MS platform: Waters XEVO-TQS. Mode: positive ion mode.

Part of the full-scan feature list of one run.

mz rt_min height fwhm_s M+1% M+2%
584.725 4.69 6.1e6 22 - -
606.552 4.75 6.8e6 32 - -
539.918 4.75 5.6e6 13 - -
124.067 4.85 8.9e6 196 - -
622.682 4.85 8.1e6 120 - -
666.720 4.85 6.6e6 35 - -
622.746 4.85 6.4e6 41 - -
798.575 4.96 6.6e6 44 - -
518.090 4.96 6.5e6 41 - -
326.561 4.96 6.1e6 66 - -
164.786 4.96 5.9e6 25 - -
496.134 5.01 6.5e6 41 - -
430.265 5.06 6.3e6 32 - -
797.871 5.12 7.7e6 32 - -
516.106 5.12 6.1e6 35 - -
754.538 5.12 6.1e6 51 - -
562.065 5.12 6.0e6 32 - -
528.396 5.17 7.5e6 54 - -
629.019 5.17 7.0e6 28 - -
474.178 5.17 7.0e6 146 - -
165.170 5.17 7.0e6 60 - -
489.669 5.17 6.2e6 22 - -
540.942 5.17 6.1e6 35 - -
606.616 5.17 5.7e6 28 - -
139.497 5.22 8.6e6 130 - -
539.854 5.22 6.8e6 32 - -
711.334 5.22 5.5e6 54 - -
473.922 5.33 6.7e6 66 - -
583.893 5.33 6.5e6 41 - -
516.234 5.33 6.2e6 41 - -
528.460 5.33 5.5e6 19 - -
496.454 5.38 7.2e6 57 - -
540.686 5.38 6.7e6 120 - -
325.921 5.38 6.3e6 22 - -
180.663 5.43 1.0e7 114 - -
474.050 5.43 6.4e6 41 - -
165.234 5.43 6.2e6 47 - -
140.009 5.48 2.9e7 152 - -
180.983 5.48 1.2e7 155 - -
180.919 5.48 1.1e7 139 - -
181.175 5.48 1.0e7 158 - -
750.378 5.48 8.1e6 142 - -
474.114 5.48 7.0e6 35 - -
622.938 5.48 6.3e6 32 - -
139.945 5.54 3.1e7 130 - -
140.073 5.54 2.8e7 155 - -
181.303 5.54 8.3e6 79 - -
752.426 5.54 6.9e6 35 - -
164.914 5.54 6.9e6 44 - -
164.978 5.54 6.7e6 98 - -
540.814 5.54 6.0e6 28 - -
139.753 5.59 2.9e7 136 - -
140.201 5.59 2.4e7 164 - -
140.265 5.59 2.1e7 155 - -
181.111 5.59 1.1e7 183 - -
180.791 5.59 9.6e6 187 - -
124.003 5.59 8.7e6 180 - -
711.270 5.59 6.5e6 16 - -
460.352 5.59 5.3e6 19 - -
139.689 5.64 2.7e7 133 - -
139.625 5.64 2.2e7 133 - -
139.561 5.64 1.8e7 142 - -
140.329 5.64 1.4e7 152 - -
180.855 5.64 1.2e7 164 - -
181.047 5.64 1.1e7 199 - -
124.195 5.64 8.6e6 158 - -
124.131 5.64 8.5e6 158 - -
628.507 5.64 6.7e6 66 - -
123.747 5.64 5.8e6 13 - -
139.881 5.70 3.1e7 136 - -
139.817 5.70 2.8e7 146 - -
140.137 5.70 2.7e7 177 - -
181.239 5.70 9.3e6 171 - -
123.939 5.70 8.4e6 180 - -
123.875 5.70 8.2e6 164 - -
165.042 5.70 8.1e6 92 - -
180.599 5.70 7.3e6 108 - -
124.323 5.70 6.3e6 22 - -
118.433 5.70 6.1e6 32 - -
180.727 5.75 1.1e7 133 - -
164.850 5.75 6.1e6 32 - -
388.080 5.80 7.5e6 193 - -
753.706 5.80 5.7e6 66 - -
528.332 5.80 5.4e6 25 - -
123.811 5.85 7.6e6 92 - -
496.198 5.85 6.8e6 98 - -
562.578 5.91 6.1e6 92 - -
430.201 5.91 5.7e6 32 - -
539.918 5.96 7.1e6 22 - -
584.725 5.96 6.1e6 89 - -
608.280 5.96 5.8e6 25 - -
528.460 5.96 5.8e6 28 - -
138.985 5.96 5.3e6 22 - -
540.046 6.01 8.5e6 146 - -
387.952 6.01 6.2e6 47 - -
539.982 6.01 6.0e6 57 - -
139.177 6.01 5.6e6 22 - -
752.362 6.06 6.6e6 22 - -
584.853 6.06 5.5e6 25 - -
518.666 6.06 4.9e6 32 - -
